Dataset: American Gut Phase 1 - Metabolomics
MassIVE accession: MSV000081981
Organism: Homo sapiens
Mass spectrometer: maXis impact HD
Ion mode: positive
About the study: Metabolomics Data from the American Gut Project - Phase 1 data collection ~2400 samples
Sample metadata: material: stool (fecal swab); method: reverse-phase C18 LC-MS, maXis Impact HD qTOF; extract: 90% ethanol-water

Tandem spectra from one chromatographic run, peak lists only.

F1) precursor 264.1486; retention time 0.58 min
[89.0122,52] / [126.0532,46] / [131.0577,129] / [154.9375,52] / [164.1088,73] / [182.1200,69] / [200.1276,432] / [218.9997,54] / [228.1218,311] / [231.2381,55] / [246.1348,1000] / [247.0980,47] / [247.1348,153] / [264.1465,179]

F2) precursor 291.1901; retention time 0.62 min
[132.1014,91] / [140.0676,107] / [142.1256,104] / [143.1257,111] / [203.9520,91] / [205.1472,91] / [208.0015,81] / [237.1205,84] / [237.1576,1000] / [239.1599,111] / [244.8991,111] / [266.9198,94] / [269.9076,104] / [273.1888,74]

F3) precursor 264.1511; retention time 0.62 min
[131.0567,124] / [182.1174,140] / [190.0745,70] / [200.0990,70] / [200.1288,779] / [201.1139,92] / [201.1332,138] / [220.9786,74] / [228.1244,194] / [229.1252,103] / [238.8999,70] / [246.1333,1000] / [247.1365,221] / [262.1243,70]

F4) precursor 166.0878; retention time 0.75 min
[84.9597,348] / [99.9873,60] / [118.9425,55] / [120.0808,1000] / [125.0918,81] / [125.9916,69] / [143.9987,78] / [147.0000,53] / [148.0509,55] / [152.9649,51] / [166.0844,233]

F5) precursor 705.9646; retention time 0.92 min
[83.0201,60] / [166.0862,53] / [290.0031,55] / [498.1310,73] / [537.8532,55] / [543.7912,48] / [601.0194,60] / [603.0360,48] / [617.9641,48] / [644.0132,1000] / [645.0053,101] / [646.0036,71] / [659.7103,60] / [705.9749,213]

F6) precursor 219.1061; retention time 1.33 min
[141.0022,284] / [177.0206,341] / [179.9122,193] / [206.9085,216] / [209.0689,375] / [217.1063,1000] / [219.1068,284]

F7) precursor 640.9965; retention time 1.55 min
[201.1860,844] / [280.8607,1000] / [282.0890,656] / [330.7658,594] / [331.9634,656] / [405.7161,750] / [496.0379,688] / [515.3837,875] / [525.9749,656] / [542.0039,875] / [553.9679,719] / [563.0261,625] / [564.8073,625] / [602.0131,625]

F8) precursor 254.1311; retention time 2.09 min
[87.0397,58] / [89.0582,457] / [103.0374,407] / [107.0670,79] / [119.0685,58] / [121.0861,137] / [131.0666,98] / [133.0849,410] / [147.0657,84] / [163.1005,57] / [177.1143,96] / [207.1209,267] / [235.1207,79] / [239.1490,1000]

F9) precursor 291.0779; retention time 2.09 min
[102.0872,78] / [110.0715,75] / [155.1014,85] / [177.0424,102] / [178.0521,80] / [195.0532,61] / [222.9335,51] / [231.0793,126] / [241.9206,78] / [265.0902,58] / [272.1053,66] / [289.0320,58] / [289.0889,1000] / [291.0777,170]

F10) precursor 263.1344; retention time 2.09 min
[247.0970,42] / [261.1307,1000] / [263.1352,195]

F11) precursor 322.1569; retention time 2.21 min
[107.0663,41] / [125.0966,38] / [166.0528,45] / [183.0888,52] / [207.0792,45] / [239.1479,90] / [242.8480,65] / [248.0860,49] / [255.0125,50] / [276.0740,40] / [303.1402,1000] / [304.1420,155] / [306.1176,59]

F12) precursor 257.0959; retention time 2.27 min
[89.0586,72] / [122.0576,56] / [133.0888,171] / [145.0458,67] / [151.0963,59] / [233.9108,64] / [234.9525,78] / [239.1502,107] / [240.1530,78] / [250.9711,53] / [255.1683,45] / [255.2139,53] / [257.0985,1000]

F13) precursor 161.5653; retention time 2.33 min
[91.0212,333] / [118.9988,379] / [120.9546,345] / [139.0519,276] / [148.0557,1000] / [152.0434,356]

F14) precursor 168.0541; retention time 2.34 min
[84.9583,78] / [102.9481,46] / [108.9592,51] / [131.0443,70] / [139.0542,95] / [139.9815,103] / [143.9944,76] / [144.9578,46] / [146.9762,89] / [147.0413,65] / [148.0546,84] / [168.0528,1000]

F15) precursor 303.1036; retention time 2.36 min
[141.0872,158] / [151.9371,135] / [187.0122,146] / [198.0943,181] / [198.9977,135] / [203.1419,222] / [214.1227,175] / [236.8809,111] / [245.0369,129] / [279.0383,158] / [284.1752,234] / [285.1830,175] / [301.1640,117] / [303.1081,1000]

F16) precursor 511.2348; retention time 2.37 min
[138.0526,71] / [171.1192,84] / [187.0980,74] / [337.2049,88] / [349.1828,257] / [370.9522,74] / [419.2164,105] / [445.2025,88] / [456.9990,74] / [470.9419,125] / [479.5378,101] / [495.1232,91] / [509.1676,743] / [511.2352,1000]

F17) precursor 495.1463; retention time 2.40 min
[89.0543,72] / [130.0681,85] / [228.9081,57] / [250.8780,85] / [288.8716,57] / [335.1267,64] / [350.9969,88] / [357.9136,57] / [375.2036,72] / [388.0725,85] / [458.1084,62] / [473.7920,59] / [493.1601,111] / [495.1463,1000]

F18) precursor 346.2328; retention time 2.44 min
[89.0598,430] / [90.0619,36] / [133.0854,356] / [134.0863,32] / [177.1134,156] / [178.1156,36] / [221.1384,35] / [283.1735,34] / [327.2005,1000] / [328.2024,299] / [329.2042,34] / [344.2241,57]

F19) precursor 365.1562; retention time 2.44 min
[363.1628,1000] / [365.1574,511]

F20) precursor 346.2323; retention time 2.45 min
[89.0594,422] / [133.0852,423] / [134.0901,40] / [177.1124,174] / [221.1364,42] / [239.1498,54] / [283.1770,31] / [327.2010,1000] / [328.2038,295] / [329.2033,40] / [344.2280,54]

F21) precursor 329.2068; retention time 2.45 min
[87.0448,33] / [89.0592,903] / [90.0622,51] / [133.0851,1000] / [134.0891,119] / [177.1118,415] / [178.1149,76] / [221.1375,98] / [239.1456,81] / [283.1736,72] / [327.2007,948]

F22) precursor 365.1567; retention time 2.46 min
[305.1565,74] / [363.1623,1000] / [365.1585,186]

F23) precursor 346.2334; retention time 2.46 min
[89.0595,405] / [133.0856,474] / [177.1116,182] / [221.1371,47] / [283.1748,40] / [327.2013,1000] / [328.2043,306] / [329.2061,50] / [344.2270,62]

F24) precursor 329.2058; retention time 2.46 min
[89.0595,962] / [90.0621,39] / [133.0856,1000] / [134.0890,79] / [177.1117,388] / [178.1144,53] / [221.1392,63] / [239.1476,102] / [283.1761,60] / [327.2006,788] / [329.2080,31]

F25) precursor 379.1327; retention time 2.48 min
[207.0557,34] / [251.0844,35] / [294.8725,37] / [319.1375,220] / [377.1403,1000] / [379.1338,585]

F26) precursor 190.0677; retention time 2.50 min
[103.9858,90] / [125.0092,93] / [126.0445,90] / [131.0865,62] / [138.8750,53] / [139.0530,267] / [142.0372,51] / [161.0649,233] / [167.9577,73] / [188.0983,84] / [190.0693,1000]

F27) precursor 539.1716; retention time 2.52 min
[86.1000,73] / [125.0008,57] / [158.9298,61] / [241.0930,59] / [263.0775,61] / [316.9048,76] / [359.0988,57] / [409.2045,67] / [419.2307,73] / [439.2384,65] / [485.0541,94] / [495.4581,65] / [512.9495,59] / [539.1774,1000]

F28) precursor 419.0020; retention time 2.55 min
[81.0318,135] / [99.9792,102] / [123.0060,91] / [162.0396,93] / [203.0133,80] / [221.0180,176] / [227.2023,88] / [231.0824,85] / [238.9831,132] / [239.0309,80] / [326.0060,80] / [372.2570,85] / [416.1977,82] / [419.0032,1000]

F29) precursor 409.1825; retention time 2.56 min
[363.1631,30] / [407.1880,1000] / [409.1831,412]

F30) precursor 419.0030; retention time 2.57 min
[124.0752,87] / [177.0023,104] / [182.9815,110] / [221.0196,233] / [222.9961,120] / [238.9803,249] / [241.0772,117] / [244.0431,97] / [248.8394,91] / [260.0836,91] / [295.0151,94] / [349.3485,133] / [398.0889,104] / [418.9994,1000]

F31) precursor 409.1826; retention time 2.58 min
[349.1843,40] / [407.1879,1000] / [409.1833,521]

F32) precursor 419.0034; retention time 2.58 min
[103.0379,293] / [174.9619,218] / [191.0911,293] / [222.1814,211] / [233.0737,331] / [238.9856,316] / [363.1594,376] / [371.2198,421] / [372.2440,226] / [377.1239,241] / [381.1786,241] / [416.2800,256] / [417.2973,376] / [418.9978,1000]

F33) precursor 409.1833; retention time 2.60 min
[349.1814,93] / [407.1881,1000] / [409.1847,183]

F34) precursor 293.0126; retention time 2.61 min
[119.0885,45] / [148.0741,53] / [162.9838,39] / [174.1154,63] / [213.9799,39] / [227.9911,75] / [228.1230,35] / [248.1718,47] / [250.0465,71] / [253.0585,45] / [269.9812,43] / [277.0529,65] / [289.8685,47] / [293.0135,1000]

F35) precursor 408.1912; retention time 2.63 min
[349.1828,639] / [350.1931,109] / [408.1918,1000]

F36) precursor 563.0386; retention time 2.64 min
[271.0342,57] / [293.0143,1000] / [294.0166,129] / [295.0109,102] / [311.0267,86] / [481.2463,63] / [481.2776,51]

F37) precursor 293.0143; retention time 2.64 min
[116.0689,75] / [118.0748,73] / [122.0626,63] / [157.0986,49] / [158.0384,80] / [168.1595,96] / [171.1343,42] / [181.8671,115] / [252.9525,56] / [270.8370,47] / [291.0886,73] / [291.1716,44] / [293.0157,1000]

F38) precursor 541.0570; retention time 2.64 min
[108.0429,38] / [156.0103,508] / [157.0123,40] / [271.0312,1000] / [272.0357,184] / [273.0327,114] / [459.2875,41]

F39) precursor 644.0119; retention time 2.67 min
[155.0285,217] / [155.0667,189] / [199.0962,217] / [202.0996,203] / [206.8840,189] / [289.0504,315] / [325.1365,175] / [357.9374,266] / [410.6688,217] / [481.2674,909] / [483.2617,175] / [628.3170,189] / [641.2516,462] / [644.0042,1000]

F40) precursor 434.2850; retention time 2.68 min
[89.0595,267] / [133.0856,335] / [177.1119,180] / [221.1378,65] / [327.2031,31] / [371.2267,33] / [415.2538,1000] / [416.2569,225] / [417.2580,54] / [432.2802,323]

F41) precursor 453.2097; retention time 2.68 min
[451.2142,1000] / [453.2103,688]

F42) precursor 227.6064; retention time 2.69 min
[95.9280,188] / [139.0532,160] / [152.0609,263] / [161.0640,1000] / [163.0260,202] / [163.9433,146] / [177.0483,183] / [183.0757,793] / [189.0427,174] / [205.0904,700] / [207.0552,535] / [207.0914,169] / [208.0577,253] / [225.0666,188]

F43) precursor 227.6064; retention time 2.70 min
[114.9675,102] / [126.0435,90] / [145.0122,119] / [148.0500,93] / [152.0621,183] / [161.0655,265] / [163.0300,163] / [181.0336,87] / [183.0792,750] / [189.0444,224] / [196.0819,102] / [205.0907,1000] / [207.0511,337] / [209.8013,137]

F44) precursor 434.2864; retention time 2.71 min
[89.0594,270] / [133.0855,337] / [177.1114,194] / [221.1380,66] / [265.1648,31] / [327.1991,35] / [371.2279,30] / [415.2534,1000] / [416.2570,254] / [417.2582,52] / [432.2797,344]

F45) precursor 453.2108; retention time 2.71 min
[393.2094,110] / [451.2148,1000] / [453.2123,164]

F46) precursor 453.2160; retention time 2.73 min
[393.2080,132] / [394.2107,32] / [451.2152,1000] / [453.2144,80]

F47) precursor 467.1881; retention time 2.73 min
[133.0999,51] / [166.0483,36] / [185.9698,43] / [235.1211,40] / [247.0908,36] / [275.1137,43] / [363.1769,47] / [394.8074,36] / [399.0116,61] / [407.1841,125] / [408.1864,67] / [423.1860,38] / [465.1916,1000] / [467.1836,542]

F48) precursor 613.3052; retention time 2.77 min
[145.0212,77] / [177.1104,71] / [186.0158,71] / [217.0836,86] / [242.8904,107] / [349.1853,77] / [353.1006,74] / [414.4598,74] / [481.2599,160] / [500.0793,104] / [507.2745,71] / [589.1124,77] / [593.2962,140] / [613.3036,1000]

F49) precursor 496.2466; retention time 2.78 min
[157.0998,79] / [253.1308,103] / [283.0896,73] / [295.1297,82] / [313.1700,131] / [314.9362,134] / [333.9548,88] / [349.1896,179] / [363.1578,82] / [413.8140,73] / [451.2126,131] / [493.2174,106] / [494.4573,79] / [496.2473,1000]

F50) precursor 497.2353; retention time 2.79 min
[495.2410,1000] / [497.2346,799]

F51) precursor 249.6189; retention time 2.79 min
[126.0446,156] / [139.0522,221] / [163.0208,133] / [181.0364,151] / [183.0782,346] / [189.0374,227] / [196.0865,141] / [198.0877,102] / [203.1116,107] / [205.0893,469] / [207.0554,352] / [227.1064,1000] / [228.0959,117] / [233.0709,472]

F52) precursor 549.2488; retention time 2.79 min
[101.0412,84] / [251.1048,81] / [347.0156,84] / [418.1154,87] / [446.2368,78] / [459.2563,114] / [481.2627,1000] / [482.2635,336] / [482.9796,90] / [503.2485,132] / [511.2177,90] / [532.3302,96] / [533.3223,162] / [534.2670,93]

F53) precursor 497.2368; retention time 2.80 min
[495.2412,1000] / [497.2354,438]

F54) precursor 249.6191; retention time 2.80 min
[118.0800,123] / [124.9930,69] / [126.0368,96] / [145.0173,131] / [161.0644,629] / [163.0260,125] / [174.0722,93] / [183.0786,262] / [189.0427,123] / [205.0878,347] / [207.0543,365] / [225.0624,109] / [227.1021,1000] / [233.0702,245]

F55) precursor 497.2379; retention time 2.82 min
[437.2349,87] / [495.2402,1000] / [497.2375,167]

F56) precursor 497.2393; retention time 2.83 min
[437.2355,111] / [495.2404,1000] / [497.2395,88]

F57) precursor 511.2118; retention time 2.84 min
[189.0418,39] / [212.1126,31] / [299.0187,35] / [311.0659,31] / [393.1450,35] / [424.2053,33] / [449.1960,32] / [451.2114,87] / [452.2157,37] / [458.0147,33] / [492.1149,35] / [495.1727,32] / [509.2191,1000] / [511.2104,667]

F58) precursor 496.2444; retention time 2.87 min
[86.0974,41] / [103.0352,40] / [178.0799,41] / [191.1497,40] / [207.0504,59] / [225.1639,58] / [235.8232,63] / [336.0835,41] / [416.9615,50] / [437.2360,466] / [438.2317,149] / [477.2390,40] / [494.2166,47] / [496.2434,1000]

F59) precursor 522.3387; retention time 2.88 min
[89.0593,434] / [133.0856,479] / [177.1116,248] / [221.1377,65] / [265.1670,34] / [459.2808,31] / [503.3064,1000] / [504.3096,236] / [505.3114,41] / [520.3323,917] / [522.3390,52]

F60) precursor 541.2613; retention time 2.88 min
[539.2654,707] / [541.2628,1000]

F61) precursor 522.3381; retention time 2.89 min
[89.0595,317] / [133.0855,379] / [177.1117,190] / [221.1374,57] / [265.1628,47] / [459.2802,33] / [503.3063,1000] / [504.3103,233] / [505.3110,40] / [520.3326,912] / [522.3381,51]

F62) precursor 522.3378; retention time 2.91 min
[89.0596,379] / [133.0857,389] / [177.1122,212] / [221.1382,71] / [265.1643,38] / [503.3066,1000] / [504.3087,211] / [505.3115,37] / [520.3332,848] / [522.3379,46]

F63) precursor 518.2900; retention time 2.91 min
[87.0439,33] / [89.0593,351] / [103.0386,41] / [133.0856,344] / [177.1121,163] / [221.1370,50] / [265.1641,36] / [309.1906,33] / [503.3061,1000] / [504.3096,140]

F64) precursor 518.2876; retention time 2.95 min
[87.0459,138] / [89.0598,682] / [103.0405,341] / [131.0688,74] / [133.0838,474] / [177.1172,268] / [191.0942,204] / [219.1161,81] / [221.1396,257] / [226.9897,65] / [235.1172,98] / [265.1665,90] / [503.3068,1000] / [504.3145,189]

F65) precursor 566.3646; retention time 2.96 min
[89.0594,208] / [133.0853,253] / [177.1111,107] / [221.1372,36] / [547.3320,599] / [548.3352,150] / [549.3380,37] / [564.3588,1000] / [566.3649,56]

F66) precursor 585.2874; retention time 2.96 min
[506.1938,34] / [583.2932,672] / [585.2878,1000]

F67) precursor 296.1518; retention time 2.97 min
[90.0658,64] / [134.0909,88] / [177.0759,69] / [177.1127,84] / [188.1047,62] / [199.0944,64] / [201.7677,107] / [234.1967,54] / [250.1211,52] / [251.0257,60] / [272.1396,122] / [278.1045,58] / [294.1412,172] / [296.1509,1000]

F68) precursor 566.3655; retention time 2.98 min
[89.0595,206] / [133.0855,257] / [177.1114,127] / [221.1385,44] / [547.3330,640] / [548.3359,166] / [549.3388,30] / [564.3591,1000] / [566.3668,60]

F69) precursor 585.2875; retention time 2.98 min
[525.2849,59] / [583.2932,1000] / [585.2887,549]

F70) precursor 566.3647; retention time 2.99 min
[89.0596,275] / [133.0855,344] / [177.1119,132] / [221.1376,44] / [547.3323,670] / [548.3377,146] / [549.3394,34] / [564.3592,1000] / [566.3648,77]

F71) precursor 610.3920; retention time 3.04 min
[89.0596,165] / [133.0854,180] / [177.1120,86] / [221.1379,35] / [591.3586,424] / [592.3606,123] / [608.3849,1000] / [610.3911,66]

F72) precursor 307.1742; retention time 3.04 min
[89.0583,1000] / [106.0129,450] / [107.0836,375] / [133.0830,608] / [144.0735,642] / [153.0024,217] / [166.0868,300] / [175.0944,250] / [177.1069,275] / [188.1017,475] / [197.0816,233] / [210.1135,242] / [277.9577,233] / [305.1507,333]

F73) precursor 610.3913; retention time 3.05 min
[89.0595,175] / [133.0853,195] / [177.1119,100] / [591.3582,434] / [592.3617,114] / [608.3851,1000] / [610.3892,64]

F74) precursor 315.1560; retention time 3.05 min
[89.0610,74] / [133.0825,33] / [161.0632,39] / [166.0865,36] / [174.0727,34] / [177.1105,38] / [188.0997,45] / [196.0874,53] / [207.0547,34] / [210.1138,30] / [233.0789,30] / [251.0790,40] / [293.1440,112] / [315.1566,1000]

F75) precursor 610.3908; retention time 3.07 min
[89.0593,284] / [133.0857,292] / [177.1114,104] / [221.1363,40] / [591.3587,495] / [592.3641,142] / [593.3647,41] / [608.3858,1000] / [610.3909,78]

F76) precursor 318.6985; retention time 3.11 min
[80.0542,177] / [89.0593,1000] / [102.0669,236] / [107.0716,36] / [111.0717,33] / [124.0802,188] / [133.0854,757] / [134.0878,33] / [146.0933,106] / [155.0988,231] / [164.1049,71] / [168.1075,66] / [177.1116,419] / [221.1373,73]

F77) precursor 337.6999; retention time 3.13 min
[89.0607,1000] / [133.0861,523] / [144.0770,321] / [145.0144,129] / [166.0901,732] / [177.1122,153] / [188.1065,399] / [210.1201,495] / [221.1432,135] / [232.1276,178] / [277.0932,182] / [315.1593,313] / [315.6580,245] / [329.1897,431]

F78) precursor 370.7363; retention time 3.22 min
[80.0568,74] / [89.0598,1000] / [102.0677,193] / [124.0807,71] / [133.0851,643] / [146.0946,136] / [155.0978,144] / [177.1117,375] / [178.1161,81] / [199.1215,88] / [221.1388,177] / [243.1466,79] / [362.2223,124] / [369.1802,264]

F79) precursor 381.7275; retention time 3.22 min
[89.0583,1000] / [133.0868,849] / [144.0783,466] / [155.1003,107] / [166.0887,620] / [177.1103,459] / [188.1050,466] / [210.1162,266] / [221.1415,182] / [232.1323,125] / [283.1791,105] / [362.7255,176] / [373.2148,622] / [373.7151,244]

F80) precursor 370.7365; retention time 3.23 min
[80.0546,133] / [89.0588,1000] / [90.0643,83] / [102.0668,113] / [133.0856,828] / [155.0977,138] / [166.0920,99] / [177.1116,512] / [188.1039,139] / [199.1265,182] / [221.1392,339] / [362.2206,123] / [362.7287,106] / [369.1868,152]

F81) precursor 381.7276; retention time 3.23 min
[89.0595,1000] / [133.0856,924] / [144.0785,400] / [166.0913,613] / [177.1124,531] / [188.1030,440] / [210.1193,177] / [221.1390,160] / [232.1300,190] / [254.1441,259] / [276.1563,122] / [359.1923,150] / [373.2157,488] / [373.7155,156]

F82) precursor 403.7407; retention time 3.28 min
[89.0598,1000] / [133.0847,708] / [144.0766,371] / [166.0899,423] / [175.0962,164] / [177.1109,429] / [188.1028,572] / [210.1162,404] / [221.1388,231] / [232.1309,278] / [254.1453,396] / [373.2166,169] / [395.2277,454] / [402.1870,176]

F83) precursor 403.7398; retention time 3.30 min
[89.0598,1000] / [90.0629,118] / [133.0849,621] / [144.0768,299] / [166.0897,469] / [177.1132,308] / [188.1039,650] / [210.1152,366] / [221.1363,263] / [232.1294,314] / [254.1425,168] / [384.2420,167] / [395.2250,344] / [395.7252,120]

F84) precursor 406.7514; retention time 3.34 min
[80.0543,174] / [89.0596,1000] / [102.0678,158] / [124.0810,226] / [131.0726,56] / [133.0847,759] / [134.0908,52] / [146.0907,54] / [155.0982,161] / [164.1080,79] / [168.1054,81] / [177.1116,364] / [221.1406,77] / [265.1620,84]

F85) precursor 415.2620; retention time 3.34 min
[89.0595,921] / [102.0673,105] / [133.0858,1000] / [134.0882,113] / [144.0753,221] / [155.1006,249] / [166.0895,257] / [177.1115,388] / [188.1027,180] / [199.1253,201] / [221.1373,201] / [243.1516,121] / [413.2083,178] / [413.7126,202]

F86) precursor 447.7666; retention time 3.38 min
[89.0606,273] / [133.0855,1000] / [144.0791,291] / [166.0890,219] / [177.1116,308] / [188.1006,304] / [210.1194,229] / [221.1386,323] / [254.1447,174] / [428.7706,118] / [429.2633,152] / [439.2557,325] / [439.7599,265] / [440.2593,126]

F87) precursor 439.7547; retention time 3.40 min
[89.0589,720] / [119.0687,89] / [133.0847,1000] / [134.0866,86] / [144.0788,213] / [155.1007,119] / [166.0901,106] / [177.1127,430] / [188.1056,213] / [210.1137,235] / [221.1373,135] / [232.1312,161] / [428.7642,112] / [437.2388,76]

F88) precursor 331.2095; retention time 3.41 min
[79.0561,26] / [100.0371,22] / [117.0735,24] / [159.0630,21] / [188.1073,25] / [197.0889,21] / [241.9271,26] / [243.0730,24] / [245.9368,15] / [251.0714,16] / [307.0621,16] / [315.2166,36] / [329.1927,141] / [331.2084,1000]

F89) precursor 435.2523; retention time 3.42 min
[87.0430,147] / [89.0579,586] / [117.0907,141] / [131.0660,86] / [133.0858,1000] / [142.0891,81] / [155.1037,145] / [162.0897,113] / [167.0897,81] / [177.1138,269] / [199.1245,179] / [221.1384,436] / [265.1597,92] / [420.1356,103]

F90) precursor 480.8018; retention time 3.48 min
[80.0553,87] / [89.0598,903] / [124.0800,76] / [133.0853,1000] / [144.0746,122] / [155.1008,257] / [166.0878,75] / [177.1115,266] / [188.1022,175] / [199.1233,126] / [221.1416,425] / [243.1584,97] / [265.1667,121] / [479.2471,252]

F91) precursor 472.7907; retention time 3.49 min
[80.0535,143] / [87.0452,150] / [89.0604,813] / [102.0668,123] / [103.0373,121] / [124.0794,186] / [133.0852,1000] / [135.0997,106] / [146.0938,105] / [155.1005,393] / [177.1105,374] / [199.1269,487] / [221.1354,381] / [239.1190,96]
